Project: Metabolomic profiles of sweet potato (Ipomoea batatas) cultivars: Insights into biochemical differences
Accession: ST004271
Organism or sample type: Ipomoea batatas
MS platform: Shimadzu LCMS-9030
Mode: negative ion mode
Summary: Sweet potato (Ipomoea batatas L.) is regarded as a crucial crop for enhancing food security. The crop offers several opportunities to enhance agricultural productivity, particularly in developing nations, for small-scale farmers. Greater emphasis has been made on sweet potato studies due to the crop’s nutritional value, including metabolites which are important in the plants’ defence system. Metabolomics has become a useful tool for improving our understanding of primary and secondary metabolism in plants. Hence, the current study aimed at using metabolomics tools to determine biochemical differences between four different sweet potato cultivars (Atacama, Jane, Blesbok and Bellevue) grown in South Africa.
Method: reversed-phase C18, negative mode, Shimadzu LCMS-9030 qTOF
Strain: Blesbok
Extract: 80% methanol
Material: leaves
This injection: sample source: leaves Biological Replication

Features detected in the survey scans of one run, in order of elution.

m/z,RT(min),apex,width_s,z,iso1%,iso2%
448.131,8.20,9.3e2,2,-,-,-
447.670,8.21,1.0e3,2,-,-,-
448.344,8.21,9.2e2,2,-,-,-
448.741,8.21,8.5e2,5,-,-,-
421.519,8.21,1.1e3,2,-,-,-
447.453,8.21,9.7e2,5,-,-,-
421.561,8.21,9.5e2,4,3,100,-
421.699,8.22,2.7e3,1,-,-,-
479.196,8.22,1.6e3,18,-,-,-
421.463,8.22,1.4e3,2,-,-,-
421.588,8.22,1.2e3,2,-,-,-
447.707,8.22,1.1e3,2,-,-,-
447.972,8.22,1.1e3,2,-,-,-
422.704,8.23,1.1e3,4,-,-,-
447.481,8.23,1.0e3,5,-,-,-
421.990,8.23,9.4e2,5,-,-,-
279.166,8.23,2.8e3,2,-,-,-
541.196,8.23,1.0e3,10,-,-,-
421.477,8.23,1.1e3,2,3,73,-
447.799,8.23,8.5e2,2,-,-,-
422.386,8.24,1.6e3,4,-,-,-
447.732,8.24,8.6e2,2,-,-,-
913.592,8.24,8.2e2,9,-,-,-
421.965,8.25,9.8e2,2,-,-,-
422.174,8.25,8.4e2,2,-,-,-
448.182,8.25,9.7e2,4,-,-,-
422.329,8.26,1.5e3,2,-,-,-
421.803,8.26,9.2e2,3,-,-,-
421.452,8.26,2.1e3,2,-,-,-
279.170,8.27,2.1e3,1,-,-,-
447.503,8.27,1.3e3,3,-,-,-
421.431,8.27,9.8e2,1,-,-,-
421.837,8.28,1.6e3,2,-,-,-
421.780,8.28,9.0e2,1,-,-,-
621.273,8.28,8.6e2,5,-,-,-
279.167,8.28,2.1e3,4,-,-,-
421.675,8.28,1.5e3,4,-,-,-
422.346,8.29,1.4e3,2,1,38,-
447.558,8.29,9.7e2,5,-,-,-
481.193,8.30,8.6e2,9,-,-,-
447.472,8.30,9.0e2,1,-,-,-
686.487,8.31,1.5e3,17,-,-,-
421.517,8.31,1.1e3,1,-,-,-
421.842,8.32,1.1e3,1,-,-,-
637.269,8.32,1.1e3,5,-,-,-
422.330,8.32,9.6e2,1,-,-,-
421.900,8.32,9.8e2,3,-,-,-
423.690,8.33,1.1e3,1,-,-,-
867.479,8.33,1.4e3,6,1,50,-
423.572,8.33,8.6e2,3,-,-,-
423.473,8.33,1.5e3,2,-,-,-
424.478,8.33,8.8e2,8,-,-,-
429.302,8.34,1.7e3,6,-,-,-
424.362,8.34,1.3e3,3,-,-,-
845.497,8.34,1.2e3,6,1,47,-
421.336,8.34,1.1e3,6,-,-,-
469.285,8.34,8.5e2,8,-,-,-
524.180,8.34,1.4e3,9,-,-,-
870.500,8.35,1.0e3,6,1,84,-
424.382,8.35,1.8e3,2,-,-,-
423.518,8.35,1.1e3,7,-,-,-
709.483,8.36,2.1e3,69,1,51,-
423.845,8.36,8.8e2,2,-,-,-
255.233,8.37,1.9e3,8,-,-,-
577.186,8.37,1.4e3,9,1,35,-
423.936,8.37,1.1e3,1,-,-,-
424.627,8.37,9.4e2,6,-,-,-
424.678,8.37,8.9e2,5,-,-,-
492.244,8.37,2.8e3,18,-,-,-
423.679,8.37,1.6e3,2,-,-,-
423.573,8.37,1.0e3,2,-,-,-
424.352,8.37,9.2e2,5,-,-,-
424.505,8.38,8.6e2,4,3,77,-
423.482,8.38,1.8e3,2,-,-,-
426.261,8.38,1.3e3,9,-,-,-
423.712,8.38,1.1e3,4,-,-,-
424.581,8.38,8.6e2,7,-,-,-
521.230,8.38,1.3e3,9,-,-,-
424.752,8.38,8.8e2,6,-,-,-
847.512,8.39,1.1e3,6,-,-,-
423.958,8.39,8.2e2,2,-,-,-
424.726,8.39,1.3e3,2,-,-,-
559.228,8.40,2.1e3,19,-,-,-
424.406,8.40,1.1e3,1,-,-,-
423.450,8.40,9.2e2,4,-,-,-
564.177,8.40,8.6e2,5,-,-,-
685.483,8.40,2.9e3,54,-,-,-
481.211,8.40,1.8e3,9,-,-,-
525.179,8.40,8.4e2,10,-,-,-
659.468,8.41,8.9e2,10,-,-,-
424.377,8.41,2.4e3,3,-,-,-
421.355,8.41,2.4e3,2,-,-,-
563.170,8.41,1.0e3,8,-,-,-
424.700,8.41,8.7e2,3,-,-,-
421.370,8.42,1.7e3,4,-,-,-
423.479,8.42,1.3e3,1,-,-,-
447.367,8.42,8.6e2,1,-,-,-
870.511,8.42,8.3e2,3,-,-,-
424.197,8.42,1.2e3,1,-,-,-
627.215,8.42,9.8e2,17,-,-,-
473.269,8.43,2.1e3,6,-,-,-
543.212,8.43,1.0e3,10,-,-,-
687.496,8.44,9.4e2,28,-,-,-
509.289,8.44,8.3e2,10,-,-,-
423.578,8.44,1.1e3,2,-,-,-
423.467,8.45,1.3e3,2,-,-,-
424.354,8.45,9.6e2,1,-,-,-
327.291,8.45,1.8e3,5,-,-,-
424.366,8.45,1.4e3,2,-,-,-
424.398,8.45,8.6e2,2,-,-,-
740.570,8.46,3.2e3,18,1,50,-
255.170,8.46,1.6e3,1,-,-,-
740.570,8.47,3.2e3,18,1,50,-
409.312,8.47,1.7e3,7,1,36,-
461.268,8.47,8.7e2,6,-,-,-
874.527,8.48,1.8e3,18,1,36,-
778.546,8.48,2.3e3,16,-,-,-
836.568,8.48,8.4e2,3,-,-,-
255.174,8.49,1.2e3,1,-,-,-
779.548,8.50,1.1e3,14,-,-,-
583.318,8.50,1.4e3,6,1,47,-
651.449,8.50,1.2e3,5,-,-,-
130.944,8.51,1.5e3,124,-,-,-
341.270,8.51,1.1e3,6,-,-,-
321.211,8.52,1.1e3,9,-,-,-
255.175,8.54,1.6e3,1,-,-,-
985.613,8.55,1.1e3,19,-,-,-
384.936,8.57,8.3e2,5,-,-,-
651.460,8.57,1.5e3,3,1,50,-
248.961,8.57,9.8e2,7,-,-,-
412.193,8.58,2.0e3,11,-,-,-
470.199,8.58,1.6e3,7,1,33,-
435.253,8.58,1.1e3,20,-,-,-
650.460,8.58,2.1e3,4,-,-,-
402.164,8.58,1.2e3,6,-,-,-
431.196,8.58,2.0e3,7,1,32,-
112.985,8.59,9.3e2,14,-,-,-
449.381,8.60,1.1e3,1,-,-,-
144.923,8.61,1.1e3,14,-,-,-
457.333,8.61,1.7e3,7,-,-,-
413.196,8.61,8.1e2,10,-,-,-
450.401,8.63,9.2e2,1,-,-,-
485.283,8.63,8.0e2,6,-,-,-
585.244,8.64,1.6e3,8,-,-,-
507.226,8.64,1.0e3,11,-,-,-
549.194,8.64,1.9e3,10,1,37,31
452.276,8.64,8.4e2,5,-,-,-
403.286,8.65,9.2e2,8,-,-,-
281.249,8.66,1.0e3,10,-,-,-
423.363,8.66,1.7e3,2,-,-,-
669.457,8.67,8.4e2,3,-,-,-
687.495,8.69,8.4e2,11,-,-,-
449.488,8.71,8.4e2,3,-,-,-
450.403,8.71,1.0e3,2,-,-,-
450.393,8.72,1.0e3,2,-,-,-
966.393,8.73,2.7e3,9,1,22,-
962.397,8.73,2.5e3,10,-,-,-
964.395,8.74,3.1e3,10,-,-,-
960.399,8.74,1.4e3,9,-,-,-
766.527,8.74,9.1e2,6,-,-,-
764.528,8.75,9.3e2,10,-,-,-
968.392,8.75,1.4e3,9,-,-,-
818.506,8.76,8.6e2,3,-,-,-
515.354,8.78,1.8e3,5,-,-,-
395.227,8.78,1.0e3,4,-,-,-
998.374,8.78,1.4e3,9,-,-,-
424.230,8.79,8.4e2,3,-,-,-
480.311,8.84,1.4e3,6,-,-,-
411.291,8.85,1.7e3,6,1,33,-
811.516,8.87,1.2e3,9,-,-,-
821.544,8.89,3.0e3,12,1,59,-
341.307,8.90,8.2e2,5,-,-,-
541.271,8.93,8.7e2,13,-,-,-
607.285,8.97,2.1e3,5,-,-,-
673.267,8.97,1.1e3,6,-,-,-
531.243,9.03,1.4e3,7,1,49,-
467.294,9.03,1.1e3,7,-,-,-
709.337,9.05,1.1e3,8,-,-,-
515.279,9.06,2.2e3,16,-,-,-
476.287,9.07,1.8e3,12,1,30,-
737.497,9.09,8.5e2,21,1,65,-
537.387,9.10,9.0e2,40,-,-,-
659.467,9.10,8.6e2,52,-,-,-
461.329,9.13,1.2e3,7,-,-,-
736.494,9.14,1.6e3,21,-,-,-
517.294,9.15,8.9e2,9,-,-,-
713.514,9.18,9.1e2,15,-,-,-
707.467,9.18,9.3e2,39,-,-,-
388.294,9.19,2.0e3,6,1,31,-
731.452,9.22,8.6e2,17,-,-,-
536.389,9.24,1.8e3,109,-,-,-
687.496,9.25,9.0e2,8,-,-,-
765.518,9.27,1.7e3,10,-,-,-
437.307,9.29,9.2e2,4,-,-,-
550.405,9.29,8.6e2,13,-,-,-
766.523,9.29,1.2e3,11,-,-,-
610.397,9.32,1.2e3,7,-,-,-
609.394,9.33,2.4e3,8,-,-,-
611.393,9.35,1.0e3,6,-,-,-
915.605,9.41,9.7e2,9,-,-,-
